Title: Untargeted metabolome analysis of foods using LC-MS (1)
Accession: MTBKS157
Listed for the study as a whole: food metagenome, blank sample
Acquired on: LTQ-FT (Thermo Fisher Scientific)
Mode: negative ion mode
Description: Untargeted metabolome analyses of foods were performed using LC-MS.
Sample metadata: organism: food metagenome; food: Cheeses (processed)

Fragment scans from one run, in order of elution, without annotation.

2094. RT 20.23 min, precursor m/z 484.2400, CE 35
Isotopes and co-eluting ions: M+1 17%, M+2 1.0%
#M/Z, Abund
227.1319, 5
238.1845, 4
293.2502, 4
294.2483, 7
309.3626, 4
337.2558, 14
355.3370, 100

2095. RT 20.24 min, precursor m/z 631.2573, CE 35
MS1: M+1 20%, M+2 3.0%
#M/Z, Abund
369.3062, 4
467.3627, 7
595.2514, 15
613.3974, 100

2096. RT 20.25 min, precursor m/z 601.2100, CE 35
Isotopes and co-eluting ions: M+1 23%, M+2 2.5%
#M/Z, Abund
241.1416, 29
243.2064, 14
313.2048, 4
340.2434, 15
357.1834, 13
441.4028, 6
442.3396, 10
485.3481, 18
486.2651, 100
539.2780, 11
557.4212, 6
565.2761, 5
582.5840, 13
583.3386, 53
584.3616, 4

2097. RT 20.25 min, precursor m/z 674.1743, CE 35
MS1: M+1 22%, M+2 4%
#M/Z, Abund
316.2099, 3
364.1678, 9
399.3141, 7
403.2549, 83
429.1247, 13
447.1569, 21
532.2874, 11
558.2407, 3
576.2147, 100
656.2781, 5

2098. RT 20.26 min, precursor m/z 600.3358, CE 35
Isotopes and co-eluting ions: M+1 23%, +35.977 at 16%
#M/Z, Abund
241.1430, 21
243.1739, 8
313.1860, 4
340.1758, 9
357.2039, 10
442.3040, 8
485.4664, 19
486.3635, 100
539.2075, 9
557.4785, 6
565.2338, 4
582.5151, 8
583.3189, 48
584.3281, 4

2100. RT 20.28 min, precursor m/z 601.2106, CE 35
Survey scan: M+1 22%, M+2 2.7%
#M/Z, Abund
241.2234, 14
243.1785, 7
313.1973, 5
321.1917, 4
340.2166, 6
357.1940, 11
441.2701, 3
442.3777, 8
485.4966, 21
486.2967, 100
539.3499, 9
557.4581, 4
565.3265, 3
582.5450, 8
583.3837, 44

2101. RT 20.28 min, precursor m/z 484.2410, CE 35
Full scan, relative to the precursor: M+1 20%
#M/Z, Abund
227.2512, 5
238.1215, 4
293.3288, 6
294.3108, 6
309.3089, 4
337.2480, 14
355.3333, 100
440.3593, 3

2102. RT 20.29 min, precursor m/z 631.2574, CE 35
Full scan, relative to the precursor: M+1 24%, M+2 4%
#M/Z, Abund
369.2961, 5
467.2625, 6
595.3233, 16
613.2745, 100

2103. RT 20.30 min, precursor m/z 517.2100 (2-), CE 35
#M/Z, Abund
241.1032, 3
257.0512, 5
370.2949, 8
388.2567, 14
499.2905, 100

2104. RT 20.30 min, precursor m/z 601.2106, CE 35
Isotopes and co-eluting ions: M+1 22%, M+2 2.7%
#M/Z, Abund
313.1563, 3
357.1833, 9
442.2940, 7
485.5339, 20
486.2966, 100
487.2917, 20
539.2593, 10
540.2208, 3
557.2768, 6
583.2453, 40
584.2568, 12

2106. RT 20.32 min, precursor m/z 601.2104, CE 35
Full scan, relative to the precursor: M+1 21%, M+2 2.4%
#M/Z, Abund
241.1814, 6
243.1939, 5
313.2637, 3
357.1907, 11
441.3390, 3
442.3116, 10
485.5035, 24
486.2593, 100
539.3857, 8
557.3512, 8
583.2313, 50

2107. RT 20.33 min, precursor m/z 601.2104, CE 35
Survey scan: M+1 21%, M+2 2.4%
#M/Z, Abund
313.2880, 4
357.2169, 9
442.2626, 8
485.5337, 17
486.2950, 100
487.2509, 20
539.2614, 7
557.3452, 6
583.2537, 39
584.2843, 10

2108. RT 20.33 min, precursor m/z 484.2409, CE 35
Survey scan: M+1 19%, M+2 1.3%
#M/Z, Abund
227.2054, 6
238.1833, 3
293.3138, 6
294.3289, 6
309.2183, 3
337.2883, 14
355.2889, 100

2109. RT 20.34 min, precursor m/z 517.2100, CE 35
#M/Z, Abund
241.1977, 3
257.1223, 7
370.3188, 8
388.3078, 16
481.2864, 3
499.2800, 100

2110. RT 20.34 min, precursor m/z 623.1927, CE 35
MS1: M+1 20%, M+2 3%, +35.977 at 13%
#M/Z, Abund
263.0999, 6
281.1370, 4
335.2770, 8
378.1785, 6
384.1483, 5
463.2319, 42
464.2958, 26
507.1994, 56
508.2584, 95
561.3266, 8
579.2947, 100
604.7314, 8
605.4265, 14
606.2582, 3
613.5355, 5

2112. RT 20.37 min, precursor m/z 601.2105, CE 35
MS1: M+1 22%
#M/Z, Abund
357.2169, 6
442.2822, 8
485.3910, 16
486.2752, 100
487.2672, 19
539.2471, 8
557.3414, 5
583.2344, 37
584.2452, 10

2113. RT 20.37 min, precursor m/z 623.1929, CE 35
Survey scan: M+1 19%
#M/Z, Abund
263.1812, 4
335.3059, 5
384.1823, 7
463.2745, 37
464.2707, 27
507.2342, 56
508.2184, 91
517.1924, 3
561.2564, 13
579.2269, 100
604.6267, 4
605.3319, 17

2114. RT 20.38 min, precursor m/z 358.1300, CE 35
#M/Z, Abund
127.9405, 50
185.0571, 21
209.1024, 6
211.0373, 8
229.1164, 54
296.1403, 4
314.1131, 100
340.1141, 7

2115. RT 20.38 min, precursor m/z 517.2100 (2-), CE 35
#M/Z, Abund
257.1866, 5
370.2650, 7
388.3228, 12
499.3602, 100

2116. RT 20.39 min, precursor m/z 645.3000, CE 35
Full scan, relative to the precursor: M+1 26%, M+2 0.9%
#M/Z, Abund
335.2393, 3
583.2464, 4
601.3727, 100
627.4234, 8

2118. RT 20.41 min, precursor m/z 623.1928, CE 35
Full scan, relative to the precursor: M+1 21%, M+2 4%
#M/Z, Abund
335.3498, 4
378.3564, 4
384.2252, 5
446.3023, 4
463.2263, 48
464.2924, 27
507.2537, 64
508.2581, 92
561.2619, 12
579.3085, 100
604.4053, 4
605.2753, 18

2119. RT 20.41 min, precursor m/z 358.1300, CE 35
#M/Z, Abund
128.0239, 45
146.0534, 4
185.1019, 18
209.0777, 6
211.0620, 7
229.0824, 48
296.1185, 5
314.2055, 100
340.1564, 7

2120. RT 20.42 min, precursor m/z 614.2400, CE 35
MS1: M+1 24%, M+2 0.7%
#M/Z, Abund
238.0832, 11
255.1247, 7
366.2397, 5
379.3002, 4
384.2700, 8
423.1959, 13
441.2896, 68
485.2615, 100
570.2741, 60
596.3248, 6

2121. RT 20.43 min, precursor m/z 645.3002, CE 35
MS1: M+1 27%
#M/Z, Abund
335.2556, 4
446.3759, 4
490.2447, 3
583.4083, 3
601.3243, 100
626.5750, 6
627.4117, 9

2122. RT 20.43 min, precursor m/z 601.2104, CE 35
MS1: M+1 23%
#M/Z, Abund
358.1807, 5
442.3857, 4
443.3331, 8
486.2516, 36
487.3062, 100
488.2744, 27
540.2810, 9
558.2946, 6
584.2520, 48
585.3096, 16

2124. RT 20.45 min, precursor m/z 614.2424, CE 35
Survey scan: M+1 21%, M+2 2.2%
#M/Z, Abund
238.1846, 9
255.0853, 6
366.1922, 4
379.3344, 4
384.3434, 7
423.2413, 15
441.2543, 65
485.2662, 100
570.3047, 56
596.3600, 4

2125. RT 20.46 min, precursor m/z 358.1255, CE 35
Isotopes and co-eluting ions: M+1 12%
#M/Z, Abund
128.0100, 42
185.1012, 17
209.1340, 3
211.0784, 5
229.0868, 43
296.1588, 3
314.1341, 100
340.2150, 6

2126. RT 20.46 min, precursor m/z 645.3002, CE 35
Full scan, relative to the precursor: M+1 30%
#M/Z, Abund
446.3868, 4
583.3284, 4
601.3498, 100
626.3929, 16
627.3669, 14

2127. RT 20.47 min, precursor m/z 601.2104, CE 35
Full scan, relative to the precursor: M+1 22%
#M/Z, Abund
357.2576, 5
358.2443, 5
442.3732, 3
443.3771, 6
486.2439, 37
487.2811, 100
488.2813, 18
540.3066, 9
558.2630, 6
584.2696, 45
585.2678, 10

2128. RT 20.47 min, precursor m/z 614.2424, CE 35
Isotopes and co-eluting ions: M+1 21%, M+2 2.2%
#M/Z, Abund
238.1088, 8
255.1553, 6
366.3041, 3
379.2777, 4
384.3264, 7
423.2291, 13
441.2938, 53
442.2814, 12
485.2786, 100
486.3212, 19
570.3438, 44
571.4089, 11
596.3492, 4

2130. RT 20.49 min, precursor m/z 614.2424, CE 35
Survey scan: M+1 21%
#M/Z, Abund
238.1204, 9
255.1147, 7
366.1829, 3
379.3192, 3
384.2084, 7
423.2053, 12
441.3051, 63
485.2448, 100
570.2860, 48
596.3926, 4

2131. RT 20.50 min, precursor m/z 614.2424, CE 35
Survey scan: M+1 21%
#M/Z, Abund
238.0730, 7
255.2128, 6
366.2567, 4
384.2243, 6
423.2162, 13
441.3049, 56
442.2831, 12
485.2812, 100
486.2934, 19
570.3112, 47
571.3176, 11
596.3111, 4
597.3030, 3

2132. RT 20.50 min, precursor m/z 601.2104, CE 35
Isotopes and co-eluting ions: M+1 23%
#M/Z, Abund
357.2089, 5
358.1932, 7
442.3434, 4
443.2811, 7
485.4937, 4
486.3297, 33
487.2800, 100
488.2650, 17
540.2283, 11
558.2807, 7
584.2271, 46
585.2943, 10

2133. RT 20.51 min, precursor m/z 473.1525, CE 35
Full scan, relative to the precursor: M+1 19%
#M/Z, Abund
228.2589, 3
229.1046, 5
239.2477, 4
243.1454, 7
257.1440, 12
314.1346, 11
325.3311, 5
326.1655, 6
343.1717, 17
344.2452, 51
357.3788, 19
358.2845, 100
411.2791, 15
425.3614, 7
429.3385, 11
455.1823, 64

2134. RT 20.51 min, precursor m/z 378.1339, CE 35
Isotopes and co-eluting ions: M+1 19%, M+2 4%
#M/Z, Abund
117.9691, 5
127.9541, 33
145.9895, 6
205.1129, 17
241.1442, 14
249.0847, 100
334.3396, 8

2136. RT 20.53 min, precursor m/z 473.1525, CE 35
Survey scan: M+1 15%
#M/Z, Abund
214.9902, 4
229.2251, 5
243.1042, 10
257.2225, 12
314.2954, 11
325.2333, 3
343.2852, 14
344.2149, 31
357.4290, 20
358.1497, 100
411.2337, 16
425.2708, 5
429.1898, 8
455.2471, 65

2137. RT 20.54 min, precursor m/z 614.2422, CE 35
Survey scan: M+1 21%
#M/Z, Abund
238.2186, 8
255.1418, 7
384.2348, 6
423.2107, 13
424.2939, 3
441.2391, 57
442.2555, 12
485.2637, 100
486.2854, 20
570.2924, 48
571.3914, 14
596.2825, 4
597.3288, 4

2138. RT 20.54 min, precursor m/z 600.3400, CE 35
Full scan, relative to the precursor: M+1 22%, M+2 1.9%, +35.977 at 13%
#M/Z, Abund
197.1247, 8
241.2046, 55
243.1681, 25
256.0400, 5
259.1805, 5
295.2104, 4
338.6500, 4
340.2952, 33
357.2982, 9
358.3209, 5
442.2328, 13
453.4301, 7
485.2667, 15
486.2733, 100
539.2286, 8
557.3372, 6
582.4234, 20
583.3288, 98

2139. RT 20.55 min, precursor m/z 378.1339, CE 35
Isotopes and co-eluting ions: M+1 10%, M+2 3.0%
#M/Z, Abund
117.9997, 6
127.9380, 39
146.0569, 5
205.0140, 20
241.1075, 17
249.0696, 100
334.2258, 10
360.1190, 3

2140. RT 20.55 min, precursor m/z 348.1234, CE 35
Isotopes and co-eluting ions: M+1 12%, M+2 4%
#M/Z, Abund
127.9120, 35
145.9662, 7
171.1070, 4
219.0616, 100
241.0557, 98
304.2090, 11
330.1370, 4

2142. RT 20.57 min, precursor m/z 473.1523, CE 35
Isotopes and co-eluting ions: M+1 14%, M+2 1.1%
#M/Z, Abund
229.1600, 4
243.1703, 8
257.1640, 8
314.2296, 11
343.2980, 4
344.2300, 20
357.4073, 20
358.1751, 100
411.2557, 17
429.1600, 9
455.2425, 55

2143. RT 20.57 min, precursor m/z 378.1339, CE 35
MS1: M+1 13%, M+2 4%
#M/Z, Abund
128.0115, 34
146.0565, 4
205.0098, 16
241.0662, 14
249.1435, 100
334.2519, 6
360.1247, 3

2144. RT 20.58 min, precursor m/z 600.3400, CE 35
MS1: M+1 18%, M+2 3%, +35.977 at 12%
#M/Z, Abund
241.2050, 57
243.1652, 22
244.2105, 3
259.2090, 5
313.2897, 6
321.1817, 4
340.2869, 26
357.2661, 15
358.2619, 5
441.2954, 3
442.2131, 8
453.3375, 5
485.2694, 14
486.2773, 100
539.3022, 11
557.3784, 5
582.5932, 30
583.3833, 78

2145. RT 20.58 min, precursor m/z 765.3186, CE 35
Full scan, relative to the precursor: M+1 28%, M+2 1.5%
#M/Z, Abund
226.1914, 19
256.1241, 3
322.3588, 13
340.1726, 25
428.2755, 12
440.3431, 10
508.3023, 17
520.3853, 5
538.2853, 99
667.3962, 100
746.5687, 4
747.3342, 4

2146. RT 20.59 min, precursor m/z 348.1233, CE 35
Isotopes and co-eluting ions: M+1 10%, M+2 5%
#M/Z, Abund
127.9433, 37
145.9792, 4
219.0750, 100
241.1260, 91
304.1868, 12
330.1909, 10

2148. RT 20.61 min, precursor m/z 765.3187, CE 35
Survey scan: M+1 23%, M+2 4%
#M/Z, Abund
226.1685, 13
256.2835, 4
322.2671, 12
340.2860, 21
428.2720, 11
440.3785, 5
508.3655, 11
520.3922, 4
538.2931, 84
667.4481, 100
746.3788, 3

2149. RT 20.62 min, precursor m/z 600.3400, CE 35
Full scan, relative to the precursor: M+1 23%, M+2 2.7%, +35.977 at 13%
#M/Z, Abund
197.2063, 7
224.0087, 5
241.2488, 80
243.1620, 35
244.2421, 7
259.2122, 6
340.3008, 41
357.3376, 11
358.2081, 5
442.3539, 12
453.4144, 8
485.5764, 24
486.2716, 95
539.4361, 5
565.3659, 8
581.5353, 5
582.5336, 31
583.4179, 100

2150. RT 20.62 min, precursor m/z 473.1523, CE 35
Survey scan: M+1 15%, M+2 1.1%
#M/Z, Abund
229.2099, 4
243.1105, 7
257.2081, 3
314.2175, 10
344.1772, 11
357.3669, 14
358.2191, 100
359.2812, 24
411.1780, 13
412.2137, 6
429.1993, 5
455.1962, 39
456.2349, 14

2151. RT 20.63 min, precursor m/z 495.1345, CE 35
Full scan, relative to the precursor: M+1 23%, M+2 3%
#M/Z, Abund
265.1101, 12
335.2177, 26
336.2645, 18
366.1478, 9
379.1755, 40
380.1872, 8
433.1585, 13
451.2010, 100
465.1795, 4
477.1603, 24

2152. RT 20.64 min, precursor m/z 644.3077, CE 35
#M/Z, Abund
401.2712, 3
515.3571, 16
626.3565, 100
627.3273, 4

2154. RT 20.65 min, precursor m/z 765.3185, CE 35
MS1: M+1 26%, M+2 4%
#M/Z, Abund
226.1779, 15
256.1844, 3
322.3333, 13
340.2532, 27
428.3781, 11
440.3417, 7
508.3094, 12
520.3217, 5
538.2974, 100
667.3935, 97

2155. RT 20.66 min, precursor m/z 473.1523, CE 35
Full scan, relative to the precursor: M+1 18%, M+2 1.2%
#M/Z, Abund
229.1483, 4
243.0794, 8
314.1870, 11
315.2739, 5
344.1961, 6
357.3995, 15
358.2316, 100
359.1989, 38
411.2094, 13
412.2248, 8
429.2537, 5
430.2831, 4
455.1519, 34
456.1914, 23

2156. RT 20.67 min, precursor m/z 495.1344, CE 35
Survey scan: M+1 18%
#M/Z, Abund
265.1029, 10
335.1750, 25
336.2022, 15
366.2609, 6
379.1122, 34
380.1153, 10
433.1096, 12
451.2175, 100
477.1762, 19

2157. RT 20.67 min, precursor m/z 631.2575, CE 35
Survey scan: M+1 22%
#M/Z, Abund
369.3229, 5
467.2656, 6
595.3822, 18
613.2995, 100

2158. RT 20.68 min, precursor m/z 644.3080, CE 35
#M/Z, Abund
515.4344, 19
626.3968, 100
627.3141, 4

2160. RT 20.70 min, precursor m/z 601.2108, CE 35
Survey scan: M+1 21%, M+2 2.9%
#M/Z, Abund
241.2033, 9
243.2320, 5
313.0558, 4
321.1493, 3
340.3434, 4
357.2413, 10
441.2844, 3
442.1951, 10
468.2943, 3
485.4933, 18
486.3047, 100
539.3159, 11
557.3656, 6
582.6169, 6
583.3806, 48

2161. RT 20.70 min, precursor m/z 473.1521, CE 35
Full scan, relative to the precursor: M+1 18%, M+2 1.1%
#M/Z, Abund
229.1364, 4
243.1030, 9
314.1862, 9
344.2061, 4
357.4046, 15
358.2220, 100
359.2075, 20
411.2342, 14
412.2966, 4
429.2265, 6
455.1966, 40
456.1811, 12

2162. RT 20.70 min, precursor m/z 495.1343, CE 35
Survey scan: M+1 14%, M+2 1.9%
#M/Z, Abund
265.1537, 10
335.1990, 25
336.1522, 13
366.2677, 4
379.1398, 37
380.1547, 10
433.2143, 11
451.1965, 100
477.2373, 19

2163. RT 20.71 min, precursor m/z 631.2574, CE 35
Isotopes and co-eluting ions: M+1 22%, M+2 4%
#M/Z, Abund
369.1844, 5
467.3547, 7
595.2597, 16
613.3231, 100

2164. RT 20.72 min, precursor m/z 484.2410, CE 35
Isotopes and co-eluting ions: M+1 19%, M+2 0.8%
#M/Z, Abund
227.1725, 5
238.1516, 4
293.3155, 6
294.1859, 6
309.3156, 5
337.2835, 13
355.2652, 100

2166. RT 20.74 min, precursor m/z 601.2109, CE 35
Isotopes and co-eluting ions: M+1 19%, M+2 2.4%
#M/Z, Abund
241.1052, 9
243.1729, 5
313.1298, 4
321.2045, 3
340.2570, 4
357.1870, 11
442.2586, 8
485.5067, 22
486.2712, 100
539.2708, 10
557.3494, 6
583.2070, 46

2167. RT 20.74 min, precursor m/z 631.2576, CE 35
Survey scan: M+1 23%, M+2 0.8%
#M/Z, Abund
369.2581, 4
467.3047, 6
595.2554, 15
613.2720, 100

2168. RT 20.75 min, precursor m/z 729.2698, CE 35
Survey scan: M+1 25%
#M/Z, Abund
423.1481, 7
441.0955, 5
485.3514, 16
570.3619, 9
613.5220, 25
614.3651, 100
667.3571, 6
685.2569, 5
711.2527, 43

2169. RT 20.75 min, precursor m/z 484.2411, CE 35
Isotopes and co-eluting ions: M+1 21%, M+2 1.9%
#M/Z, Abund
227.1868, 4
238.1112, 5
293.3537, 4
294.2365, 7
309.2906, 4
337.2195, 19
355.2539, 100
440.2748, 3

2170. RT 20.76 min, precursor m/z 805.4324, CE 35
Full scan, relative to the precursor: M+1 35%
#M/Z, Abund
264.0754, 9
281.2941, 86
405.3773, 23
409.3755, 27
412.3007, 27
449.2214, 37
479.2203, 9
523.4488, 34
540.4340, 43
602.3613, 17
659.4568, 6
660.4843, 14
676.5298, 8
677.5243, 18
743.6618, 12
744.5720, 12
787.4395, 100
788.5000, 22

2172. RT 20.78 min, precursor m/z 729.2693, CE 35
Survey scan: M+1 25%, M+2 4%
#M/Z, Abund
423.1932, 6
441.3553, 5
485.3533, 16
569.3281, 4
570.3813, 7
613.5261, 25
614.3660, 100
667.3101, 8
685.3714, 8
711.2749, 43

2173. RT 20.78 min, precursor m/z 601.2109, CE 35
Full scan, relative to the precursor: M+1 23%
#M/Z, Abund
241.1245, 17
243.1377, 7
321.2398, 4
340.3380, 7
357.2844, 9
442.3622, 6
485.4426, 21
486.2873, 100
539.2133, 11
557.3353, 6
583.2249, 54
584.4097, 3

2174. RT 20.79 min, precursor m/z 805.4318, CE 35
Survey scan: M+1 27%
#M/Z, Abund
246.0992, 8
264.1866, 7
281.2131, 65
394.2947, 8
405.3526, 20
409.4048, 33
412.3974, 27
449.1854, 36
523.4150, 26
540.3844, 51
602.3633, 15
660.5434, 13
677.4893, 27
743.4045, 8
744.5685, 8
761.5658, 7
787.5087, 100
788.5579, 13

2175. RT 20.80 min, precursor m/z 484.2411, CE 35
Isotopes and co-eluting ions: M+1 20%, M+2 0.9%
#M/Z, Abund
227.1882, 5
238.1209, 4
293.3413, 6
294.3631, 5
309.2789, 6
337.2532, 17
355.3083, 100
440.3195, 4

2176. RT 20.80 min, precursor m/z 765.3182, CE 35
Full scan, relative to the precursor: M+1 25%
#M/Z, Abund
226.1064, 18
256.2506, 3
322.2726, 12
323.3685, 4
340.2441, 25
341.3011, 4
428.2416, 11
440.3107, 9
441.2943, 4
508.3366, 11
509.3334, 5
520.4526, 3
538.2977, 100
539.3161, 29
667.3853, 94
668.4427, 43
748.3924, 3

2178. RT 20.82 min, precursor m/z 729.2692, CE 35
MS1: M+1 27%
#M/Z, Abund
423.2789, 5
441.3908, 6
485.2699, 14
569.3755, 3
570.4339, 8
613.5776, 23
614.3721, 100
667.3209, 6
685.2945, 6
711.2762, 40

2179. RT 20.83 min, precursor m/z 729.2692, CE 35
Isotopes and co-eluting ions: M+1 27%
#M/Z, Abund
423.2048, 5
441.2877, 5
485.3916, 11
486.2932, 3
569.5533, 3
570.3367, 7
613.4797, 16
614.3340, 100
615.2894, 25
667.2933, 6
685.3337, 6
711.2944, 39
712.3760, 12

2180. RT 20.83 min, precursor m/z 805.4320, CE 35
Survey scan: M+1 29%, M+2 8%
#M/Z, Abund
263.2776, 7
264.2424, 7
281.2619, 73
405.3088, 14
409.4219, 19
412.2975, 25
449.2969, 29
461.3776, 6
523.3574, 26
540.3657, 43
602.4240, 12
660.6085, 11
676.7014, 11
677.5403, 23
743.4957, 7
744.5255, 11
787.4697, 100
788.4443, 20

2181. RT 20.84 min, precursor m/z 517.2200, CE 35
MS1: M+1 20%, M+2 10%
#M/Z, Abund
257.2463, 4
370.2606, 10
388.3306, 16
473.2079, 11
481.2338, 4
499.2819, 100
